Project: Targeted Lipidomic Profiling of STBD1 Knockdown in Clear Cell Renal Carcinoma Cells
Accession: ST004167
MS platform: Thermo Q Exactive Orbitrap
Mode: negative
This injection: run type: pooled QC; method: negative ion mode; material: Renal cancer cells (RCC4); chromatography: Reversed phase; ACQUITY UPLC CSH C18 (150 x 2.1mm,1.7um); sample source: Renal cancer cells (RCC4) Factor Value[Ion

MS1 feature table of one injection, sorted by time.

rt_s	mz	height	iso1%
394	930.482	1.6e4	-
394	421.227	1.6e4	-
394	738.508	1.5e4	-
395	1040.637	4.7e4	-
395	877.477	3.7e4	68
395	248.986	3.3e4	-
395	1159.455	2.8e4	71
395	759.539	2.2e4	-
395	474.310	1.7e4	-
397	945.464	2.4e4	-
397	325.862	1.8e4	-
397	204.940	1.5e4	-
397	474.287	1.5e4	-
398	956.496	5.7e4	46
398	226.966	1.6e4	-
400	1355.669	9.5e4	-
400	1209.666	5.4e4	-
400	678.472	4.5e4	58
400	299.259	2.5e4	-
400	201.077	2.3e4	-
400	340.941	2.1e4	-
400	1014.457	1.7e4	-
400	806.498	1.7e4	-
400	327.218	1.5e4	-
402	1287.681	2.0e5	62
402	652.456	4.7e4	-
402	383.190	2.8e4	-
402	212.911	2.2e4	-
402	939.476	1.7e4	-
403	409.312	6.9e4	-
403	756.519	2.5e4	-
403	747.509	2.4e4	-
403	228.160	1.5e4	-
405	745.503	1.7e5	-
405	795.518	9.9e4	53
406	213.077	1.9e4	-
406	386.862	1.7e4	-
408	1066.654	7.4e4	61
408	845.534	4.4e4	61
408	537.901	1.7e4	-
408	792.860	1.6e4	-
408	260.874	1.5e4	-
410	746.506	8.0e4	-
410	855.510	7.5e4	61
410	659.514	3.8e4	-
410	734.476	3.0e4	-
410	777.494	2.9e4	-
410	913.470	1.6e4	-
410	432.866	1.6e4	-
411	564.404	1.4e5	32
411	787.523	1.3e5	48
411	923.498	4.3e4	61
411	520.378	2.7e4	-
411	709.506	2.6e4	-
411	530.407	2.6e4	-
411	813.492	2.0e4	66
411	632.391	1.8e4	-
411	845.587	1.7e4	-
411	1059.472	1.7e4	-
411	367.907	1.6e4	-
413	822.536	1.6e5	35
413	878.585	1.2e5	48
413	890.523	2.7e4	-
413	946.573	2.2e4	-
415	598.855	1.6e4	-
415	780.518	1.4e4	-
416	975.521	5.6e4	50
416	1043.509	2.0e4	-
416	782.535	1.7e4	-
418	1425.792	4.8e4	-
418	876.496	1.4e4	-
420	807.503	1.9e5	47
420	790.486	1.7e5	37
420	794.556	3.3e4	-
420	848.444	2.8e4	-
421	858.474	8.2e4	49
421	926.460	4.9e4	55
421	806.498	3.9e4	-
421	803.509	3.9e4	-
421	871.496	2.9e4	-
421	712.470	2.5e4	-
421	780.457	2.5e4	-
421	1062.433	2.3e4	-
421	865.520	2.0e4	-
421	431.259	1.9e4	-
421	568.840	1.7e4	-
421	378.154	1.5e4	-
423	881.525	1.3e5	45
423	640.426	8.8e4	-
423	411.221	7.8e4	-
423	949.513	7.1e4	60
423	456.219	4.6e4	-
423	685.530	4.6e4	65
423	1017.501	4.0e4	48
423	735.521	3.8e4	-
423	972.588	3.5e4	-
423	849.549	3.4e4	52
423	487.322	3.2e4	-
423	1397.266	2.9e4	-
423	994.447	2.7e4	-
423	469.913	2.1e4	-
423	786.842	1.9e4	-
423	335.891	1.9e4	-
423	939.483	1.8e4	-
423	458.889	1.8e4	-
423	300.902	1.7e4	-
423	662.478	1.6e4	-
423	333.135	1.5e4	-
423	207.139	1.5e4	-
423	575.864	1.4e4	-
424	904.600	1.4e5	-
424	1221.708	7.6e4	-
424	560.369	6.6e4	53
424	614.500	6.1e4	-
424	1289.695	5.6e4	-
424	604.472	5.5e4	62
424	594.435	4.5e4	-
424	898.561	2.3e4	-
424	1007.470	2.1e4	-
424	338.198	1.9e4	-
424	213.015	1.4e4	-
424	605.888	1.4e4	-
426	925.507	1.2e5	53
426	655.422	8.2e4	-
426	248.987	3.1e4	-
426	839.506	2.6e4	81
426	437.237	2.0e4	-
426	908.498	1.5e4	-
428	832.514	7.7e4	-
428	901.508	7.0e4	42
428	993.493	5.8e4	-
428	760.550	3.4e4	-
428	733.503	2.3e4	-
428	845.588	2.2e4	-
428	317.952	1.9e4	-
428	225.113	1.7e4	-
428	205.839	1.6e4	-
429	848.545	6.1e4	-
429	738.485	2.7e4	-
429	793.502	2.5e4	-
431	217.865	2.0e4	-
433	1087.496	1.6e5	68
433	816.501	1.1e5	55
433	1155.485	9.7e4	45
433	884.491	8.0e4	29
433	941.493	7.9e4	55
433	1131.129	6.4e4	-
433	1009.481	5.5e4	100
433	1223.471	5.1e4	76
433	1145.453	4.4e4	-
433	952.476	4.0e4	51
433	1013.492	3.8e4	-
433	1135.707	3.6e4	-
433	968.511	3.5e4	-
433	918.549	3.4e4	-
433	1118.426	3.0e4	-
433	1291.458	2.5e4	-
433	1020.463	2.3e4	-
433	1082.485	2.1e4	-
433	283.228	1.9e4	-
433	207.066	1.6e4	-
433	421.227	1.5e4	-
434	798.532	1.3e5	37
434	759.519	9.7e4	-
434	542.435	8.6e4	-
434	552.464	8.0e4	-
434	1077.467	4.9e4	-
434	693.472	4.8e4	-
434	782.557	2.7e4	-
434	806.472	2.2e4	-
434	270.216	2.0e4	-
434	1149.468	1.8e4	-
434	227.165	1.7e4	-
434	1051.446	1.7e4	-
434	269.176	1.6e4	-
434	247.983	1.4e4	-
436	977.538	6.1e4	64
436	732.483	5.0e4	-
436	1045.525	4.4e4	-
436	247.119	3.9e4	-
436	866.519	1.9e4	-
436	267.848	1.8e4	-
436	243.124	1.7e4	-
436	1088.449	1.4e4	-
437	784.520	1.3e5	-
437	733.524	9.8e4	-
437	830.510	6.9e4	-
437	874.561	4.4e4	49
437	1133.693	3.1e4	-
437	750.453	2.2e4	-
437	786.528	1.9e4	-
437	383.190	1.7e4	-
437	240.871	1.5e4	-
439	760.492	6.1e4	-
439	789.538	5.4e4	48
439	714.844	1.5e4	-
441	719.487	7.4e4	42
441	1119.713	6.5e4	-
441	875.419	3.9e4	-
441	782.498	2.0e4	-
442	797.534	8.6e4	-
442	927.523	6.3e4	-
442	542.292	2.7e4	-
442	248.984	2.7e4	-
442	726.532	2.2e4	-
442	865.520	2.0e4	-
444	861.542	7.0e4	-
444	660.461	4.8e4	-
444	895.538	3.8e4	-
444	979.496	2.2e4	-
444	792.859	1.5e4	-
446	808.513	5.4e4	-
446	910.505	4.0e4	-
446	1046.479	1.6e4	-
447	769.503	5.4e4	38
447	640.840	1.8e4	-
447	401.926	1.7e4	-
447	764.500	1.7e4	-
447	289.886	1.5e4	-
449	745.504	1.1e5	45
449	892.601	8.9e4	-
449	810.537	8.6e4	33
449	856.524	5.0e4	-
449	869.528	4.6e4	44
449	369.338	3.2e4	-
449	312.205	2.7e4	-
449	371.901	2.3e4	-
449	375.878	2.0e4	-
449	673.529	1.7e4	-
449	340.941	1.5e4	-
450	951.523	1.6e5	55
450	1019.510	8.7e4	-
450	758.499	7.4e4	21
450	889.520	6.3e4	48
450	747.566	5.7e4	54
450	958.516	3.0e4	-
450	957.507	3.0e4	-
450	900.576	2.9e4	67
450	813.490	2.7e4	-
450	257.819	1.8e4	-
450	758.531	1.6e4	-
450	385.939	1.6e4	-
450	210.077	1.6e4	-
450	777.542	1.5e4	-
452	827.557	1.9e5	-
452	964.537	1.8e5	-
452	1032.525	1.0e5	46
452	1100.512	6.9e4	-
452	1022.491	3.1e4	-
452	789.490	3.1e4	-
452	1271.746	2.2e4	-
454	860.538	2.0e5	-
454	795.518	1.0e5	56
454	995.510	3.8e4	-
454	928.528	3.3e4	-
454	836.534	2.3e4	-
454	295.228	1.9e4	-
455	1225.742	3.7e4	-
455	687.481	3.4e4	-
455	804.503	2.8e4	-
457	784.514	8.7e4	34
457	1189.755	4.3e4	-
457	207.139	1.9e4	-
457	820.515	1.8e4	-
459	892.532	1.8e5	54
459	736.518	1.4e5	42
459	960.520	1.1e5	50
459	537.479	8.4e4	-
459	598.506	6.0e4	-
459	950.492	3.1e4	-
459	1096.495	3.1e4	67
459	1019.469	3.0e4	-
459	1157.500	2.1e4	-
460	847.534	1.9e5	52
460	953.537	1.5e5	46
460	815.506	1.4e5	54
460	883.493	8.4e4	51
460	1021.525	7.1e4	52
460	951.481	5.6e4	50
460	686.477	5.2e4	-
460	1089.512	5.1e4	-
460	1028.507	4.3e4	77
460	915.525	3.1e4	-
460	943.507	2.5e4	-
460	926.591	2.4e4	-
460	226.962	1.9e4	-
460	765.528	1.7e4	-
462	1382.816	1.7e5	82
462	821.568	7.0e4	56
462	486.417	4.8e4	-
462	204.940	2.4e4	-
462	759.567	2.3e4	-
462	792.517	2.2e4	-
462	877.580	2.1e4	-
462	233.154	2.0e4	-
463	808.514	1.9e5	44
463	708.519	1.8e5	44
463	771.518	1.2e5	-
463	1109.695	9.6e4	46
463	1054.523	4.7e4	-
463	965.539	3.4e4	-
463	763.562	2.7e4	-
463	221.024	2.4e4	-
463	255.160	1.9e4	-
463	299.961	1.6e4	-
465	918.549	1.3e5	49
465	986.535	7.7e4	43
465	718.483	2.4e4	71
465	694.430	2.3e4	-
465	275.880	2.3e4	-
465	328.169	1.6e4	-
467	909.510	1.2e5	59
467	868.533	9.1e4	-
467	977.496	8.3e4	57
467	655.422	7.7e4	-
467	1207.764	6.7e4	100
467	916.603	5.3e4	-
467	936.521	4.8e4	-
467	1244.747	4.4e4	-
467	248.987	3.4e4	-
467	1004.507	3.1e4	-
467	210.949	3.1e4	-
467	1046.488	3.0e4	-
467	220.147	2.5e4	-
468	1179.737	2.0e5	60
468	830.518	3.5e4	-
468	227.129	3.4e4	-
468	269.155	2.3e4	-
470	1204.645	1.7e5	-
470	852.568	1.4e5	34
470	849.565	3.6e4	-
472	754.582	1.5e5	-
472	805.579	1.1e5	-
472	713.496	4.8e4	-
472	772.518	4.6e4	-
472	876.573	3.8e4	-
472	231.871	3.6e4	-
472	241.181	2.6e4	-
472	233.103	2.3e4	-
473	1012.496	1.9e5	68
473	1482.101	1.8e5	-
473	1505.082	1.6e5	-
473	866.492	1.5e5	53
473	938.492	1.5e5	-
473	840.471	1.3e5	-
473	870.505	1.3e5	-
473	934.481	1.2e5	-
473	1080.483	1.0e5	-
473	825.521	9.9e4	-
473	839.464	9.8e4	-
473	491.342	9.6e4	-
473	734.536	7.2e4	-
473	1006.479	7.1e4	-
473	860.502	7.0e4	-
473	824.509	5.6e4	-
473	907.452	5.1e4	-
473	283.192	4.7e4	-
473	225.897	4.0e4	-
473	378.154	3.6e4	-
475	859.535	1.6e5	-
475	807.528	1.3e5	-
475	804.480	1.2e5	27
475	844.525	1.2e5	-
475	798.536	9.7e4	-
475	1002.468	8.7e4	-
475	229.874	7.3e4	-
475	975.439	7.0e4	-
475	1148.471	4.8e4	-
475	221.842	4.7e4	-
475	869.536	4.2e4	-
475	1074.466	4.1e4	-
475	381.280	3.9e4	-
475	315.254	3.4e4	-
475	746.493	3.2e4	-
475	271.192	3.0e4	-
475	306.938	3.0e4	-
475	213.113	2.8e4	-
475	229.108	2.4e4	-
476	752.545	1.5e5	-
476	894.548	7.6e4	67
478	788.546	1.7e5	56
478	1228.752	1.1e5	-
478	969.610	1.0e5	-
478	1191.768	7.6e4	-
478	856.532	3.3e4	-
478	265.851	2.7e4	-
480	913.571	6.1e4	-
480	339.233	3.1e4	-
481	898.483	1.5e5	68
481	215.129	8.0e4	-
483	971.510	1.2e5	-
483	680.487	7.1e4	-
483	986.535	6.2e4	-
483	1039.500	5.8e4	-
483	243.160	4.9e4	-
483	227.129	2.9e4	-
485	805.525	1.8e5	53
485	1450.132	1.7e5	-
485	873.512	1.2e5	-
485	1019.516	1.1e5	44
